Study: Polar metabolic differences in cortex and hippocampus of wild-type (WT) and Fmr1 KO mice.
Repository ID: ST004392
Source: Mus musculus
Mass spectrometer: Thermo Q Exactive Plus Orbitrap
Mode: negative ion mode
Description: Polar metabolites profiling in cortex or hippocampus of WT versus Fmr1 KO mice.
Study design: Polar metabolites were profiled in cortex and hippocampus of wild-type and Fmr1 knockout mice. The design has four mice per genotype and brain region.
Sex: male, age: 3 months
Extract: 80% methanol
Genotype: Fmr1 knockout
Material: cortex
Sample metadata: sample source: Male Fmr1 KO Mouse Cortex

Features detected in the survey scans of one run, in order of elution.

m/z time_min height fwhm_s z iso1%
143.107 15.73 2.7e5 7 - -
109.039 15.75 3.0e5 13 - -
112.050 15.75 2.8e5 9 - -
145.051 15.75 1.7e5 18 - -
122.035 15.75 1.4e5 23 - -
134.035 15.75 1.3e5 16 - -
131.035 15.75 9.5e4 4 - -
162.066 15.75 6.7e4 23 - -
110.035 15.75 6.3e4 20 - -
149.046 15.75 6.1e4 4 - -
147.067 15.75 6.0e4 23 - -
186.078 15.75 5.0e4 23 - -
160.051 15.75 4.6e4 22 - -
146.035 15.75 4.1e4 12 - -
139.050 15.75 3.3e4 15 - -
94.992 15.78 2.4e5 39 - -
175.062 15.78 6.7e4 23 - -
121.028 15.83 2.9e5 22 - -
131.035 15.83 5.8e4 6 - -
136.051 15.88 8.8e4 20 - -
157.051 15.88 7.3e4 23 - -
93.008 15.88 5.3e4 18 - -
150.066 15.90 6.4e4 16 - -
119.024 15.90 4.2e4 13 - -
129.091 15.92 2.1e5 18 - -
164.046 15.95 3.6e4 22 - -
103.058 15.95 3.2e4 44 - -
131.034 16.00 5.8e4 15 - -
123.044 16.02 1.6e5 25 - -
117.927 16.07 2.0e5 72 - -
94.992 16.10 2.8e5 4 - -
145.051 16.19 6.6e4 10 - -
107.024 16.19 4.0e4 7 - -
94.992 16.22 2.6e5 7 - -
175.062 16.22 3.3e4 9 - -
112.050 16.24 3.2e5 6 - -
112.050 16.31 3.7e5 7 1 6
94.992 16.31 2.9e5 6 - -
94.992 16.41 2.8e5 7 - -
96.976 16.41 7.8e4 7 - -
